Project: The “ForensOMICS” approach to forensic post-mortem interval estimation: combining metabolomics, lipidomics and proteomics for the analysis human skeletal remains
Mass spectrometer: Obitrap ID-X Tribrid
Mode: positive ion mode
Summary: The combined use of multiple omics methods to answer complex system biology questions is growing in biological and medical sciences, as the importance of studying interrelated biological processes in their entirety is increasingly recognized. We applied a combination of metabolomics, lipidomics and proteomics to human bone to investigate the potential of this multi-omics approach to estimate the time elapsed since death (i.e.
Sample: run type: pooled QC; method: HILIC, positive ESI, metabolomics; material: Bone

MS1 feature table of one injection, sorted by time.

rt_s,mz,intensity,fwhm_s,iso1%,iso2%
450,493.984,1.2e5,3,-,-
450,416.285,1.2e5,3,-,-
450,880.111,1.1e5,2,-,-
450,651.482,1.1e5,2,81,-
450,800.056,1.1e5,2,-,-
450,580.427,1.1e5,2,-,-
450,284.206,1.1e5,7,-,-
450,496.250,1.0e5,2,-,-
450,483.255,9.9e4,5,-,-
450,607.093,9.7e4,4,99,-
450,578.412,9.3e4,3,-,-
450,797.997,9.3e4,4,-,-
450,437.235,9.1e4,3,-,-
450,572.430,8.9e4,4,-,-
450,820.010,8.8e4,3,-,-
450,609.386,8.7e4,2,-,-
450,629.469,8.5e4,2,-,-
450,596.508,8.4e4,3,-,-
450,902.125,8.3e4,4,-,-
450,577.866,8.2e4,6,-,-
450,644.408,7.8e4,2,-,-
450,340.161,7.7e4,2,-,-
450,103.086,7.7e4,2,-,-
450,349.183,7.7e4,3,-,-
450,512.414,7.7e4,2,-,-
450,640.534,7.6e4,3,-,-
450,843.580,7.6e4,5,-,-
450,705.010,7.6e4,4,-,-
450,721.504,7.5e4,4,-,-
450,708.510,7.5e4,3,-,-
450,539.048,7.2e4,7,-,-
450,549.060,7.1e4,2,-,-
450,419.315,7.0e4,3,-,-
450,491.223,7.0e4,6,-,-
450,393.209,6.8e4,4,-,-
450,626.323,6.6e4,3,-,-
450,555.853,6.6e4,3,-,-
450,607.456,6.5e4,7,-,-
450,528.276,6.4e4,3,-,-
450,496.420,6.3e4,2,-,-
450,455.224,6.2e4,7,-,-
450,481.261,6.2e4,3,-,-
450,525.287,6.2e4,5,-,-
450,773.616,6.1e4,3,-,-
450,636.443,6.1e4,2,-,-
450,371.203,6.1e4,5,-,-
450,594.945,5.9e4,3,-,-
450,480.425,5.9e4,3,-,-
450,274.273,5.7e4,3,-,-
450,548.363,5.7e4,3,-,-
450,864.036,5.7e4,5,-,-
450,510.435,5.7e4,2,-,-
450,399.198,5.6e4,4,-,-
450,658.512,5.3e4,5,-,-
450,739.534,5.3e4,5,-,-
450,732.458,5.3e4,3,-,-
454,118.086,2.4e5,4,-,-
454,274.150,1.4e5,5,-,-
454,758.369,1.0e5,5,-,-
454,611.387,7.6e4,4,-,-
454,442.229,6.6e4,4,-,-
454,373.244,6.6e4,3,-,-
454,735.294,1.7e5,3,30,-
454,200.127,7.4e4,5,-,-
454,766.223,6.9e4,4,-,-
454,341.145,5.7e4,4,-,-
455,145.097,2.1e5,4,-,-
455,285.191,8.5e4,3,-,-
457,173.460,2.1e5,3,-,-
457,157.108,8.8e4,5,-,-
457,164.128,2.8e5,5,8,-
458,509.333,1.1e5,5,26,-
458,363.213,6.5e4,5,-,-
458,140.081,5.9e4,5,-,-
458,174.038,7.1e4,5,-,-
459,145.133,1.6e5,5,-,-
460,115.086,3.3e5,5,5,-
460,155.092,7.3e4,5,-,-
461,284.171,9.9e4,4,-,-
461,248.148,8.6e4,6,-,-
461,498.218,5.6e4,5,-,-
462,358.208,3.5e5,5,14,-
462,256.176,2.4e5,4,-,-
462,296.123,8.6e4,4,-,-
462,329.229,6.6e4,4,-,-
462,596.376,5.7e4,12,-,-
462,429.245,3.0e5,5,17,-
463,572.231,3.5e5,5,28,-
463,335.132,3.2e5,5,13,-
463,595.307,3.2e5,4,31,-
463,367.161,2.3e5,4,12,-
463,442.240,1.4e5,3,-,-
463,836.085,1.2e5,16,-,-
463,160.133,8.9e4,4,-,-
463,129.102,8.0e4,5,-,-
463,295.139,7.6e4,5,-,-
463,541.272,7.1e4,5,-,-
463,315.213,6.8e4,5,-,-
463,479.308,6.6e4,5,-,-
463,594.213,6.6e4,5,-,-
463,475.217,5.7e4,4,-,-
463,673.494,5.6e4,8,-,-
464,603.160,1.2e5,5,28,-
464,235.118,8.9e4,4,-,-
465,118.086,2.9e5,9,-,-
465,210.123,2.0e5,5,10,-
465,297.191,1.9e5,5,19,-
465,186.123,8.8e4,5,-,-
465,328.161,6.2e4,7,-,-
466,540.276,5.8e4,6,-,-
468,118.086,3.0e5,3,7,-
468,285.191,7.4e4,4,-,-
468,308.887,6.2e4,10,-,-
469,173.459,1.2e5,6,-,-
469,117.138,1.0e5,36,-,-
469,727.023,8.6e4,3,-,-
469,607.093,7.7e4,4,56,-
469,430.265,7.6e4,5,-,-
469,125.986,5.8e4,43,-,-
469,304.176,5.5e4,4,-,-
469,141.958,1.5e5,4,-,-
469,131.117,1.0e5,5,-,-
469,182.984,8.2e4,5,-,-
470,611.313,5.5e4,6,-,-
471,526.312,2.8e5,5,36,-
471,288.191,1.0e5,5,-,-
471,383.192,6.3e4,6,-,-
471,258.180,9.0e4,5,-,-
472,300.154,6.9e4,4,-,-
472,118.086,2.4e5,4,-,-
472,230.160,7.6e4,3,-,-
472,345.187,5.8e4,6,-,-
473,313.150,1.7e5,5,13,-
473,240.133,7.5e4,5,-,-
475,212.139,1.8e5,5,11,-
475,550.062,7.0e4,5,-,-
476,709.071,1.6e5,5,26,-
476,499.056,1.1e5,5,-,-
476,389.056,6.1e4,5,-,-
476,285.046,3.8e5,5,-,-
476,336.052,2.4e5,5,-,-
476,283.049,2.3e5,5,-,-
476,446.053,1.7e5,5,-,-
476,444.056,1.5e5,5,-,-
476,552.058,1.2e5,5,-,-
476,554.056,1.2e5,5,50,44
476,551.060,9.2e4,5,-,-
476,497.059,9.1e4,5,-,-
476,501.053,9.1e4,5,-,-
476,872.073,8.0e4,5,87,93
476,289.040,7.8e4,5,-,-
476,875.069,7.4e4,4,70,-
476,871.075,5.8e4,4,-,-
477,713.065,4.0e5,5,17,84
477,340.047,3.7e5,5,-,-
477,711.068,3.6e5,5,17,-
477,287.043,2.5e5,6,-,-
477,717.059,2.0e5,5,-,-
477,342.044,1.7e5,5,-,-
477,391.053,1.4e5,5,-,-
477,177.043,1.4e5,5,-,-
477,393.050,1.4e5,5,-,-
477,553.057,1.2e5,5,-,-
477,179.040,1.2e5,6,-,-
477,448.050,1.1e5,5,-,-
477,719.056,8.0e4,5,-,-
477,395.047,6.4e4,5,-,-
479,157.108,1.6e5,5,-,-
480,601.333,5.8e4,4,34,-
481,145.097,3.1e5,8,-,-
481,583.323,8.6e4,4,33,-
481,229.154,7.8e4,6,-,-
481,372.259,6.5e4,5,-,-
481,416.285,6.2e4,4,-,-
481,159.112,1.6e5,4,-,-
481,769.545,1.2e5,7,-,-
481,638.470,7.6e4,7,-,-
481,731.457,6.2e4,7,-,-
482,792.060,1.0e5,6,-,-
482,328.232,6.2e4,5,-,-
482,709.443,5.5e4,7,50,-
483,123.055,1.3e5,5,-,-
483,129.102,7.5e4,6,-,-
484,140.081,1.7e5,5,-,-
484,552.350,5.3e4,11,-,-
484,696.366,5.3e4,4,-,-
484,126.055,2.4e5,14,-,-
484,112.895,1.3e5,3,-,-
484,297.132,1.3e5,2,-,-
484,264.844,7.6e4,2,-,-
484,226.023,6.1e4,3,-,-
484,692.459,5.9e4,6,-,-
485,365.157,1.8e5,12,-,-
485,585.287,9.9e4,8,39,-
485,309.131,6.4e4,3,-,-
485,735.983,5.4e4,12,-,-
485,410.203,5.2e4,6,-,-
486,453.209,1.9e5,12,22,-
486,541.261,1.3e5,8,27,-
486,277.104,1.2e5,10,-,-
486,173.462,1.1e5,5,-,-
486,724.435,1.1e5,4,89,-
486,636.383,8.4e4,6,52,-
486,603.905,8.3e4,5,-,-
486,280.818,8.2e4,8,-,-
486,713.970,7.0e4,9,82,-
486,354.816,6.8e4,8,-,-
486,629.313,6.6e4,10,44,-
486,790.473,6.6e4,5,62,-
486,532.701,6.4e4,7,-,-
486,666.393,5.7e4,6,58,-
486,534.699,5.5e4,6,-,-
487,313.851,1.7e5,9,-,-
487,409.920,1.1e5,4,-,-
487,768.460,8.3e4,5,63,-
487,614.369,7.7e4,3,40,-
487,208.013,7.3e4,3,-,-
487,422.143,7.2e4,4,-,-
487,497.235,1.9e5,8,-,-
487,526.756,1.9e5,8,-,-
487,124.922,1.2e5,6,-,-
487,233.078,1.1e5,9,-,-
487,680.408,1.1e5,7,79,-
487,746.448,1.1e5,5,64,-
487,702.422,1.0e5,7,58,-
487,669.944,9.7e4,11,21,-
487,780.637,9.1e4,6,-,-
487,658.396,8.8e4,10,94,-
487,834.499,8.7e4,3,58,-
487,691.957,8.4e4,6,41,-
487,384.187,8.2e4,5,-,-
487,581.892,8.1e4,8,51,-
487,592.356,7.9e4,7,50,-
487,546.726,7.9e4,5,-,-
487,397.813,7.5e4,8,-,-
487,625.918,7.4e4,10,64,-
487,717.365,6.9e4,6,-,-
487,673.338,6.9e4,7,35,-
487,757.996,6.8e4,8,59,-
487,262.186,6.4e4,3,-,-
487,774.398,6.1e4,4,49,-
487,732.432,5.7e4,5,66,-
487,661.803,5.5e4,4,-,-
487,644.380,5.3e4,3,-,-
487,633.916,5.2e4,12,76,-
487,736.485,5.2e4,8,75,-
488,710.652,2.2e5,5,-,-
488,794.613,2.2e5,5,-,-
488,712.650,1.5e5,5,-,-
488,796.611,1.4e5,5,15,42
488,878.573,1.3e5,5,31,108
488,146.105,9.6e4,5,-,-
488,778.639,9.4e4,6,-,-
488,374.808,8.7e4,5,-,-
488,862.599,8.1e4,6,26,90
488,183.052,6.3e4,6,-,-
488,114.091,5.8e4,5,-,-
488,626.691,2.2e5,5,8,60
488,962.534,1.1e5,5,29,102
488,131.117,7.7e4,5,-,-
488,696.677,6.8e4,6,-,-
488,649.696,5.5e4,6,-,-
488,768.963,5.2e4,11,101,-
489,442.795,1.3e5,8,-,-
489,610.717,9.4e4,8,-,-
489,481.774,6.4e4,6,-,-
490,694.678,1.0e5,7,-,-
490,268.105,7.6e4,3,-,-
490,612.715,5.8e4,7,-,-
490,946.561,5.3e4,6,-,-
491,270.854,5.6e4,9,-,-
491,274.872,2.9e5,9,-,-
491,141.958,2.2e5,8,-,-
491,528.754,9.0e4,7,-,-
491,510.782,8.2e4,3,-,-
491,190.911,8.1e4,10,-,-
491,358.834,8.0e4,9,-,-
491,281.008,6.2e4,5,-,-
491,276.871,5.8e4,9,-,-
491,159.969,5.2e4,13,-,-
492,242.149,4.0e5,4,11,-
492,118.086,3.5e5,10,-,-
492,120.080,3.0e5,2,-,-
492,280.105,2.4e5,4,17,-
492,188.070,2.2e5,6,12,-
492,409.183,2.2e5,11,-,-
492,205.097,1.6e5,5,-,-
492,321.130,1.5e5,11,-,-
492,647.931,7.9e4,10,-,-
492,491.373,7.4e4,5,-,-
492,670.446,6.8e4,11,-,-
492,258.899,5.3e4,5,-,-
492,307.116,5.1e4,3,-,-
492,455.224,5.1e4,5,-,-
493,297.132,6.9e4,3,-,-
494,182.985,1.2e5,4,-,-
494,410.203,1.0e5,5,-,-
494,172.144,9.5e4,3,-,-
494,247.128,6.9e4,3,-,-
494,414.198,5.6e4,5,-,-
494,186.112,3.4e5,5,10,-
494,230.160,6.2e4,4,-,-
495,303.883,1.1e5,3,-,-
495,184.985,3.4e5,2,-,-
495,139.987,3.1e5,3,-,-
495,306.891,1.8e5,2,-,-
495,186.980,1.4e5,2,-,-
495,494.811,1.3e5,3,-,-
495,141.983,1.2e5,2,-,-
495,140.995,1.2e5,3,-,-
495,143.959,1.1e5,3,-,-
495,161.969,1.0e5,2,-,-
495,308.887,8.3e4,4,-,-
495,471.795,7.1e4,3,-,-
495,470.811,6.4e4,4,-,-
496,203.138,1.1e5,5,-,-
497,481.240,1.1e5,6,28,-
497,212.139,5.2e4,7,-,-
497,313.197,1.2e5,4,12,-
498,114.091,1.1e5,2,-,-
498,169.097,5.8e4,5,-,-
499,131.117,2.4e5,4,-,-
499,286.175,1.9e5,5,-,-
499,141.958,1.2e5,3,-,-
499,301.197,8.0e4,5,-,-
499,242.925,5.7e4,6,-,-
501,725.519,4.1e5,6,91,-
501,703.506,3.9e5,9,98,-
501,476.306,3.4e5,4,-,-
501,432.279,2.9e5,14,25,-
501,388.254,2.8e5,7,17,-
501,571.427,2.7e5,14,88,-
501,520.332,2.7e5,8,38,-
501,601.438,2.6e5,2,22,-
501,202.154,2.6e5,4,-,-
501,623.451,2.4e5,6,76,-
501,769.545,2.4e5,6,138,-
501,564.358,2.3e5,2,-,-
501,791.558,2.2e5,2,94,-
501,557.412,2.2e5,2,32,-
501,733.517,2.1e5,3,82,-
501,579.425,2.0e5,3,87,-
501,813.571,1.9e5,2,63,-
501,756.031,1.9e5,2,-,-
501,166.083,1.9e5,3,-,-
501,709.444,1.9e5,3,-,-
501,513.386,1.8e5,2,-,-
501,711.503,1.8e5,4,97,-
501,242.160,1.8e5,3,-,-
501,665.418,1.8e5,3,51,-
501,344.227,1.8e5,15,35,-
501,254.160,1.7e5,3,-,-
501,527.401,1.7e5,16,73,-
501,608.384,1.7e5,3,-,-
501,652.410,1.6e5,3,-,-
501,535.399,1.6e5,5,-,-
501,775.483,1.5e5,3,-,-
501,326.377,1.5e5,2,-,-
501,549.916,1.4e5,3,-,-
501,216.134,1.4e5,5,-,-
501,667.979,1.4e5,7,61,-
501,696.436,1.4e5,3,-,-
501,372.259,1.3e5,2,-,-
501,283.174,1.3e5,17,-,-
501,643.405,1.3e5,3,40,-
501,144.590,1.2e5,2,-,-
501,328.232,1.2e5,3,-,-
501,304.299,1.2e5,2,-,-
501,740.462,1.2e5,3,-,-
501,777.544,1.2e5,6,-,-
501,621.391,1.2e5,5,71,-
501,646.467,1.2e5,4,-,-
501,523.000,1.2e5,4,-,-
501,731.457,1.2e5,6,-,-
501,799.555,1.2e5,2,87,-
501,416.285,1.2e5,3,-,-
501,821.569,1.2e5,4,73,-
501,860.664,1.2e5,2,56,-
501,581.701,1.1e5,3,-,-
501,287.195,1.1e5,3,-,-
501,143.615,1.1e5,2,-,-
501,484.218,1.1e5,2,-,-
501,483.376,1.0e5,2,46,-
501,753.470,1.0e5,4,-,-
501,992.743,1.0e5,2,67,-
501,329.145,1.0e5,5,-,-
501,555.351,1.0e5,3,-,-
501,687.431,1.0e5,8,119,-
501,309.178,1.0e5,3,-,-
501,491.875,9.2e4,2,-,-
501,577.365,9.2e4,6,-,-
501,345.213,9.1e4,5,-,-
501,305.156,8.8e4,3,-,-
501,426.198,8.5e4,8,-,-
501,844.083,8.2e4,3,-,-
501,816.639,8.2e4,4,-,-
501,577.743,8.2e4,3,-,-
501,406.219,8.1e4,3,-,-
501,571.344,8.1e4,3,53,-
501,563.402,8.1e4,2,-,-
